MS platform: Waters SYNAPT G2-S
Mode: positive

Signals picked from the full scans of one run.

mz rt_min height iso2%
763.215 0.23 5.0e2 -
423.196 0.31 6.2e2 -
375.096 0.31 5.1e2 -
389.396 0.34 6.0e2 -
538.163 0.36 5.1e2 -
706.134 0.37 8.6e2 -
801.251 0.43 1.1e3 -
802.242 0.44 6.7e2 -
415.034 0.44 6.6e2 -
613.185 0.49 6.6e2 -
423.196 0.57 1.5e3 -
761.217 0.59 2.6e3 -
283.059 0.59 2.5e3 -
224.164 0.59 1.2e3 -
247.027 0.59 9.9e2 -
207.137 0.61 2.7e3 -
363.217 0.61 2.5e3 -
237.147 0.61 2.4e3 -
143.072 0.61 2.2e3 -
218.117 0.61 2.1e3 -
279.231 0.61 1.7e3 -
200.106 0.61 1.5e3 -
195.137 0.61 5.6e2 -
164.106 0.63 2.2e3 -
212.107 0.63 1.9e3 -
127.039 0.63 1.9e3 -
206.153 0.63 1.4e3 -
614.481 0.63 9.3e2 -
107.049 0.64 2.3e3 -
139.111 0.64 2.1e3 -
137.132 0.64 1.8e3 -
197.059 0.64 1.6e3 -
146.096 0.64 1.4e3 -
137.023 0.64 1.2e3 -
119.069 0.64 8.6e2 -
221.116 0.64 8.4e2 -
315.049 0.64 7.9e2 -
103.054 0.64 7.5e2 -
333.169 0.66 1.9e3 -
379.209 0.66 1.5e3 -
183.100 0.66 1.4e3 -
264.159 0.66 1.1e3 -
391.208 0.66 1.1e3 -
181.169 0.66 9.4e2 -
248.092 0.66 9.4e2 -
277.179 0.66 8.0e2 -
111.080 0.66 7.2e2 -
277.215 0.66 6.3e2 -
215.117 0.68 2.0e3 -
163.122 0.68 1.9e3 -
194.155 0.68 1.6e3 -
158.059 0.68 1.5e3 -
365.194 0.68 1.4e3 -
167.117 0.68 1.3e3 -
109.064 0.68 1.2e3 -
323.183 0.68 9.5e2 -
175.074 0.68 8.9e2 -
220.096 0.68 8.6e2 -
207.099 0.68 8.4e2 -
191.070 0.68 8.3e2 -
131.049 0.68 8.3e2 -
169.064 0.68 7.7e2 -
305.174 0.68 7.7e2 -
147.044 0.68 6.5e2 -
155.085 0.68 6.1e2 -
219.101 0.68 5.9e2 -
157.101 0.69 1.9e3 -
213.112 0.69 9.8e2 -
133.051 0.71 2.6e3 -
229.097 0.71 1.8e3 -
265.098 0.71 1.7e3 -
139.086 0.73 2.6e3 -
612.179 0.73 2.6e3 -
177.054 0.73 2.4e3 -
347.184 0.73 2.1e3 -
124.075 0.73 1.9e3 -
222.148 0.73 1.7e3 -
377.194 0.73 7.9e2 -
136.075 0.75 2.4e3 -
311.182 0.75 1.7e3 -
214.086 0.75 1.5e3 -
179.117 0.75 1.2e3 -
208.143 0.75 1.2e3 -
281.136 0.75 1.1e3 -
182.117 0.75 1.1e3 -
363.178 0.75 1.0e3 -
100.075 0.76 2.6e3 -
195.149 0.76 2.6e3 -
180.101 0.76 2.4e3 -
195.112 0.76 2.3e3 -
327.158 0.76 2.0e3 -
165.067 0.76 1.7e3 -
138.091 0.76 1.6e3 -
126.091 0.76 1.5e3 -
138.055 0.76 1.5e3 -
249.121 0.76 1.4e3 -
218.081 0.76 1.1e3 -
234.112 0.76 7.4e2 -
248.128 0.78 2.8e3 -
128.061 0.78 2.8e3 -
130.065 0.78 2.7e3 -
139.074 0.78 2.7e3 -
317.174 0.78 2.7e3 -
292.119 0.78 2.7e3 -
194.080 0.78 2.7e3 -
225.123 0.78 2.6e3 -
163.075 0.78 2.6e3 -
151.075 0.78 2.6e3 -
215.142 0.78 2.6e3 -
206.081 0.78 2.6e3 -
249.148 0.78 2.5e3 -
206.117 0.78 2.5e3 -
187.147 0.78 2.5e3 -
115.054 0.78 2.5e3 -
177.163 0.78 2.4e3 -
203.142 0.78 2.4e3 -
132.080 0.78 2.4e3 -
191.081 0.78 2.3e3 -
235.168 0.78 2.3e3 -
141.069 0.78 2.3e3 -
193.122 0.78 2.2e3 -
224.091 0.78 2.2e3 -
229.122 0.78 2.2e3 -
205.158 0.78 2.2e3 -
185.130 0.78 2.2e3 -
123.080 0.78 2.2e3 -
149.071 0.78 2.1e3 -
125.059 0.78 2.1e3 -
247.132 0.78 2.1e3 -
194.153 0.78 2.0e3 -
241.156 0.78 2.0e3 -
213.160 0.78 2.0e3 -
169.097 0.78 1.9e3 -
192.102 0.78 1.9e3 -
199.146 0.78 1.9e3 -
189.163 0.78 1.9e3 -
201.126 0.78 1.8e3 -
294.133 0.78 1.8e3 -
205.097 0.78 1.8e3 -
245.117 0.78 1.8e3 -
164.106 0.78 1.8e3 -
129.069 0.78 1.7e3 -
226.107 0.78 1.7e3 -
217.157 0.78 1.7e3 -
247.168 0.78 1.7e3 -
178.122 0.78 1.6e3 -
329.173 0.78 1.6e3 -
155.083 0.78 1.6e3 -
261.148 0.78 1.6e3 -
252.122 0.78 1.6e3 -
210.112 0.78 1.6e3 -
186.057 0.78 1.6e3 -
143.084 0.78 1.6e3 -
254.138 0.78 1.5e3 -
250.107 0.78 1.5e3 -
229.157 0.78 1.5e3 -
222.112 0.78 1.4e3 -
181.133 0.78 1.3e3 -
220.132 0.78 1.3e3 -
262.143 0.78 1.2e3 -
128.070 0.78 1.2e3 -
277.142 0.78 1.2e3 -
121.064 0.80 2.8e3 -
207.137 0.80 2.8e3 -
236.128 0.80 2.8e3 -
241.142 0.80 2.8e3 -
277.104 0.80 2.7e3 -
135.116 0.80 2.6e3 -
294.169 0.80 2.5e3 -
217.122 0.80 2.5e3 -
226.179 0.80 2.4e3 -
167.070 0.80 2.3e3 -
165.091 0.80 2.3e3 -
120.080 0.80 2.3e3 -
395.203 0.80 2.2e3 -
228.159 0.80 2.2e3 -
254.174 0.80 2.2e3 -
161.095 0.80 2.2e3 -
233.153 0.80 2.2e3 -
263.163 0.80 2.1e3 -
281.173 0.80 2.1e3 -
231.112 0.80 2.1e3 -
147.080 0.80 2.0e3 -
189.090 0.80 2.0e3 -
175.111 0.80 1.9e3 -
171.115 0.80 1.9e3 -
292.152 0.80 1.9e3 -
194.117 0.80 1.8e3 -
253.118 0.80 1.8e3 -
193.085 0.80 1.7e3 -
267.170 0.80 1.7e3 -
149.132 0.80 1.6e3 -
208.133 0.80 1.6e3 -
293.136 0.80 1.6e3 -
212.128 0.80 1.5e3 -
332.187 0.80 1.5e3 -
232.095 0.80 1.4e3 -
180.138 0.80 1.4e3 -
306.133 0.80 1.4e3 -
117.070 0.80 1.4e3 -
308.149 0.80 1.3e3 -
177.090 0.80 1.2e3 -
220.096 0.80 1.2e3 -
271.168 0.80 1.1e3 -
159.080 0.80 9.4e2 -
223.107 0.81 2.5e3 -
238.106 0.81 2.3e3 -
377.152 0.81 2.2e3 -
280.152 0.81 1.9e3 -
279.135 0.81 1.9e3 -
198.112 0.81 1.4e3 -
240.122 0.81 1.2e3 -
210.148 0.81 9.9e2 -
180.065 0.81 8.7e2 -
327.139 0.84 2.5e3 -
279.156 0.84 2.4e3 -
315.227 0.84 2.1e3 -
254.101 0.84 1.4e3 -
249.133 0.84 1.3e3 -
251.126 0.84 1.3e3 -
462.264 0.86 2.6e3 -
236.091 0.86 2.5e3 -
142.068 0.86 1.7e3 -
156.101 0.86 1.7e3 -
303.097 0.86 1.5e3 -
242.101 0.86 1.2e3 -
141.102 0.86 1.1e3 -
480.275 0.86 1.0e3 -
130.031 0.86 8.3e2 -
341.053 0.86 7.2e2 -
147.091 0.86 5.1e2 -
224.127 0.88 2.4e3 -
280.093 0.88 1.9e3 -
181.108 0.88 1.3e3 -
302.194 0.88 9.4e2 -
286.164 0.88 5.0e2 -
107.049 0.88 4.9e2 -
303.131 0.89 2.4e3 -
251.139 0.89 2.3e3 -
167.106 0.89 2.2e3 -
396.236 0.89 1.7e3 -
200.164 0.89 1.5e3 -
168.101 0.89 1.3e3 -
186.112 0.89 1.2e3 -
231.042 0.89 9.9e2 -
182.117 0.89 8.9e2 -
178.049 0.89 7.6e2 -
177.112 0.89 7.3e2 -
213.069 0.89 6.6e2 -
271.095 0.91 1.5e3 -
122.024 0.91 8.2e2 -
186.149 0.91 6.7e2 -
309.148 0.91 5.8e2 -
328.209 0.93 1.1e3 -
142.097 0.93 1.0e3 -
416.297 0.93 7.8e2 -
447.126 0.93 7.7e2 -
181.122 0.95 2.2e3 -
212.123 0.95 1.7e3 -
761.214 0.95 1.3e3 -
299.054 0.95 7.1e2 -
282.154 0.95 5.8e2 -
253.154 0.96 2.4e3 -
114.091 0.96 1.8e3 -
146.071 0.96 1.2e3 -
148.112 0.96 1.0e3 -
193.097 0.96 8.0e2 -
175.086 1.01 2.3e3 -
487.504 1.01 9.0e2 -
135.055 1.01 7.2e2 -
111.043 1.01 7.0e2 -
286.109 1.01 6.7e2 -
150.066 1.01 5.8e2 -
262.112 1.01 5.8e2 -
432.278 1.01 5.3e2 -
163.086 1.03 1.4e3 -
282.118 1.03 1.3e3 -
835.239 1.03 1.2e3 -
300.917 1.03 1.1e3 -
225.006 1.03 7.2e2 -
272.062 1.03 6.7e2 -
485.082 1.03 5.6e2 -
121.076 1.03 5.1e2 -
835.233 1.05 1.1e3 -
155.101 1.05 9.7e2 -
310.076 1.05 9.5e2 -
135.091 1.05 8.2e2 -
281.051 1.05 7.9e2 -
240.097 1.05 7.6e2 -
169.121 1.05 7.2e2 -
143.033 1.05 6.5e2 -
388.392 1.05 6.0e2 -
251.063 1.05 5.6e2 -
216.087 1.05 5.4e2 -
133.076 1.05 5.3e2 -
551.630 1.05 4.9e2 -
185.092 1.07 1.3e3 -
164.117 1.07 7.1e2 -
210.185 1.07 6.5e2 -
299.126 1.07 6.5e2 -
355.068 1.07 6.5e2 -
153.127 1.07 5.9e2 -
123.091 1.07 4.9e2 -
168.096 1.08 2.4e3 -
486.501 1.08 2.0e3 -
156.065 1.08 1.9e3 -
362.368 1.08 1.5e3 -
515.535 1.08 1.5e3 -
209.091 1.08 1.1e3 -
305.302 1.08 8.8e2 -
284.943 1.08 6.8e2 -
185.111 1.08 6.6e2 -
201.125 1.08 5.4e2 -
230.247 1.08 5.1e2 -
309.144 1.11 2.6e3 -
177.127 1.11 1.8e3 -
136.086 1.11 1.7e3 -
125.047 1.11 1.7e3 -
536.164 1.11 1.2e3 -
212.091 1.11 1.2e3 -
251.103 1.11 7.8e2 -
279.093 1.11 7.3e2 -
138.044 1.11 5.3e2 -
112.086 1.13 2.2e3 -
375.255 1.13 1.7e3 -
253.159 1.13 1.6e3 -
413.119 1.13 1.3e3 -
250.092 1.13 1.2e3 -
113.071 1.13 9.9e2 -
219.112 1.13 6.8e2 -
178.097 1.13 5.1e2 -
241.095 1.13 4.8e2 -
308.146 1.15 2.6e3 -
175.047 1.15 2.6e3 -
170.081 1.15 2.4e3 -
251.161 1.15 1.9e3 -
319.104 1.15 9.5e2 -
151.086 1.15 9.3e2 -
156.113 1.15 8.9e2 -
311.125 1.15 8.4e2 -
342.075 1.15 6.7e2 -
423.141 1.15 6.2e2 -
128.081 1.15 5.5e2 -
402.174 1.15 4.8e2 -
175.126 1.16 2.7e3 -
134.060 1.16 2.4e3 -
253.118 1.16 1.8e3 -
324.120 1.16 1.7e3 -
234.049 1.16 1.6e3 -
403.135 1.16 1.5e3 -
280.151 1.16 1.5e3 -
345.130 1.16 1.3e3 -
218.077 1.16 1.1e3 -
309.178 1.16 1.1e3 -
296.125 1.16 9.0e2 -
325.142 1.16 7.8e2 -
168.084 1.16 7.5e2 -
260.185 1.16 7.3e2 -
385.162 1.16 6.6e2 -
346.169 1.16 5.7e2 -
116.070 1.16 5.0e2 -
137.070 1.16 4.9e2 -
286.089 1.16 4.8e2 -
349.136 1.18 1.9e3 -
240.121 1.18 1.4e3 -
252.085 1.18 1.3e3 -
387.161 1.18 1.2e3 -
295.151 1.18 1.2e3 -
253.061 1.18 1.0e3 -
387.139 1.18 8.0e2 -
325.150 1.18 7.9e2 -
185.079 1.18 7.3e2 -
397.088 1.18 7.2e2 -
193.072 1.18 7.1e2 -
314.133 1.18 7.1e2 -
515.093 1.18 6.9e2 -
277.117 1.18 6.8e2 -
497.150 1.18 6.4e2 -
343.151 1.18 6.2e2 -
402.097 1.18 6.1e2 -
396.066 1.18 6.1e2 -
333.128 1.18 5.9e2 -
459.124 1.18 5.6e2 -
346.080 1.20 2.3e3 -
365.109 1.20 2.0e3 -
330.107 1.20 1.7e3 -
149.070 1.20 1.6e3 -
385.087 1.20 1.4e3 -
197.091 1.20 1.4e3 -
369.115 1.20 1.4e3 -
179.081 1.20 1.3e3 -
282.111 1.20 1.3e3 -
331.125 1.20 1.1e3 -
413.212 1.20 1.1e3 -
332.064 1.20 8.3e2 -
375.097 1.20 8.2e2 -
387.094 1.20 7.8e2 -
310.146 1.20 7.7e2 -
461.098 1.20 6.6e2 -
247.136 1.20 6.5e2 -
